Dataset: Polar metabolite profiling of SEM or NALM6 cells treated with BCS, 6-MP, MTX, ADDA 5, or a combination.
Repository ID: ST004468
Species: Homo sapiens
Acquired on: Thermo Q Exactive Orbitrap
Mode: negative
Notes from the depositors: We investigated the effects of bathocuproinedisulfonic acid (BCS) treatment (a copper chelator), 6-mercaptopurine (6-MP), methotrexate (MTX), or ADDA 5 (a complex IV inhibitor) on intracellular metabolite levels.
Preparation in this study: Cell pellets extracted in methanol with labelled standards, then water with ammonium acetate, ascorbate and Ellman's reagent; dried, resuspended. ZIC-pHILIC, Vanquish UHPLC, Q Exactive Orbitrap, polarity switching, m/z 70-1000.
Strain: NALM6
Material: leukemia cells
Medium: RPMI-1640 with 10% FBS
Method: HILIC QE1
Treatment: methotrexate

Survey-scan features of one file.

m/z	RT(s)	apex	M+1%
259.963	263	1.8e6	-
260.003	263	1.4e6	-
399.960	263	1.1e6	-
303.007	263	9.6e5	-
288.975	263	9.1e5	-
154.963	264	3.3e6	-
257.873	264	2.5e6	-
78.906	264	2.3e6	-
258.094	264	2.2e6	-
395.179	264	1.7e6	-
394.761	264	1.6e6	-
263.972	264	1.2e6	-
257.948	264	1.1e6	-
286.972	264	8.6e5	-
394.901	264	8.0e5	-
306.844	264	6.0e5	-
307.004	266	4.5e6	-
257.960	266	4.2e6	-
426.938	266	3.5e6	-
394.923	266	2.8e6	-
220.974	266	2.2e6	-
189.979	266	2.2e6	-
365.975	266	1.7e6	-
243.990	266	1.7e6	-
364.992	266	1.6e6	-
396.934	266	9.5e5	-
221.982	266	6.5e5	-
351.012	266	5.3e5	-
593.960	267	5.2e6	-
426.955	267	4.1e6	-
322.981	267	3.7e6	-
258.008	268	5.7e6	-
155.976	268	5.5e6	-
120.999	268	3.9e6	-
198.002	268	3.6e6	-
192.979	268	2.9e6	-
258.996	268	2.0e6	-
218.990	268	1.9e6	-
198.986	268	1.9e6	-
151.994	268	1.9e6	-
244.008	268	1.8e6	-
394.755	268	1.8e6	-
263.991	268	1.7e6	-
136.040	268	1.7e6	-
246.970	268	1.5e6	-
184.979	268	1.3e6	-
348.012	268	1.1e6	-
309.993	268	9.4e5	-
82.996	269	3.9e6	-
348.972	269	1.9e6	-
258.016	269	1.3e6	-
395.031	269	1.0e6	-
258.094	271	3.0e6	-
257.948	271	9.9e5	-
130.087	272	2.6e6	-
85.004	274	1.5e6	-
257.964	275	5.7e6	-
228.979	275	5.7e6	-
306.971	275	3.7e6	-
395.007	275	3.4e6	-
307.000	275	3.2e6	-
395.016	275	2.7e6	-
220.974	275	2.2e6	-
310.977	275	1.9e6	-
241.975	275	1.6e6	-
277.975	277	5.7e6	-
398.968	277	4.6e6	-
260.969	277	4.6e6	-
236.969	277	3.6e6	-
225.997	277	3.4e6	-
256.975	277	2.6e6	-
226.009	277	2.5e6	-
259.963	277	1.8e6	-
302.015	277	9.9e5	-
257.952	280	2.9e6	-
229.016	280	2.5e6	-
394.908	280	2.1e6	-
91.728	280	2.1e6	-
319.970	280	1.8e6	-
229.999	280	1.4e6	-
246.970	280	1.2e6	-
212.974	282	1.5e6	-
349.980	283	1.1e6	-
365.975	283	5.0e6	-
398.956	283	4.9e6	-
366.970	283	4.3e6	-
321.985	283	4.0e6	-
185.987	283	3.6e6	-
382.965	283	3.6e6	-
167.989	283	3.6e6	-
290.990	283	3.0e6	-
413.084	283	2.9e6	-
247.977	283	2.6e6	-
364.062	283	2.3e6	-
379.978	283	2.2e6	-
291.009	283	2.2e6	-
310.977	283	2.0e6	-
258.998	283	2.0e6	-
380.987	283	1.9e6	-
243.990	283	1.7e6	-
244.008	283	1.6e6	-
243.985	283	1.5e6	-
272.003	283	1.5e6	-
237.977	283	1.3e6	-
241.974	283	1.1e6	-
345.002	283	9.9e5	-
289.984	283	9.8e5	-
263.991	283	9.7e5	-
391.342	283	9.1e5	-
230.994	283	7.9e5	-
305.979	283	6.8e5	-
286.972	285	7.9e5	-
108.022	285	1.5e6	-
99.009	285	1.4e6	-
73.017	287	5.8e6	-
228.979	287	5.0e6	-
335.017	287	5.0e6	-
333.043	287	3.5e6	-
274.001	287	2.2e6	-
367.007	287	1.5e6	-
306.019	287	1.3e6	-
259.018	287	1.3e6	-
103.004	287	1.0e6	-
278.999	287	7.7e5	-
243.061	287	5.6e5	-
262.997	287	4.7e5	-
310.987	287	4.6e5	-
586.993	288	2.8e6	-
364.991	288	2.7e6	-
283.987	288	4.9e5	-
262.988	288	4.2e6	-
174.017	290	9.7e5	-
364.991	291	5.6e6	-
137.105	291	5.3e6	-
410.960	291	4.1e6	-
277.944	291	4.1e6	-
426.938	291	2.9e6	-
272.003	291	2.9e6	-
135.030	291	2.8e6	-
350.010	291	2.7e6	-
492.933	291	2.4e6	-
416.947	291	2.1e6	-
367.007	291	2.1e6	17
123.009	291	2.1e6	-
322.980	291	2.0e6	-
249.062	291	1.9e6	-
306.020	291	1.6e6	-
382.966	291	1.6e6	-
278.984	291	1.6e6	-
366.971	291	1.5e6	14
347.043	291	1.4e6	-
161.036	291	1.2e6	-
183.013	291	1.2e6	-
201.982	291	1.2e6	-
247.968	291	1.0e6	-
321.985	291	1.0e6	-
255.234	291	1.0e6	-
594.980	291	8.9e5	-
263.997	291	8.7e5	-
247.977	291	8.0e5	-
321.002	291	7.6e5	-
395.941	291	7.2e5	-
372.958	291	6.6e5	-
259.018	291	5.7e5	-
291.975	291	5.6e5	-
215.978	291	5.5e5	-
319.969	291	5.1e5	-
293.177	291	4.5e5	-
346.047	291	4.3e5	-
294.994	291	4.2e5	-
99.020	291	4.2e5	-
242.176	291	4.2e5	-
225.053	291	4.1e5	-
339.083	291	4.0e5	-
412.956	291	3.9e5	-
343.967	291	3.9e5	-
292.965	291	3.8e5	-
243.051	291	3.6e5	-
226.018	291	3.3e5	-
494.928	291	3.2e5	-
272.003	295	4.5e6	20
352.971	295	1.3e6	-
86.025	295	4.2e5	-
277.944	296	3.0e6	-
587.996	296	7.4e5	-
460.961	296	7.0e5	-
476.956	296	4.3e5	-
394.916	296	4.1e5	-
427.940	296	3.9e5	-
644.946	296	3.3e5	-
279.940	296	3.2e5	-
94.981	296	1.1e6	-
80.965	296	5.5e5	-
199.991	296	4.5e5	-
212.998	296	4.4e5	-
121.029	296	3.9e5	-
172.958	296	3.4e5	-
95.014	296	3.3e5	-
261.967	297	1.4e6	-
391.034	297	1.1e6	-
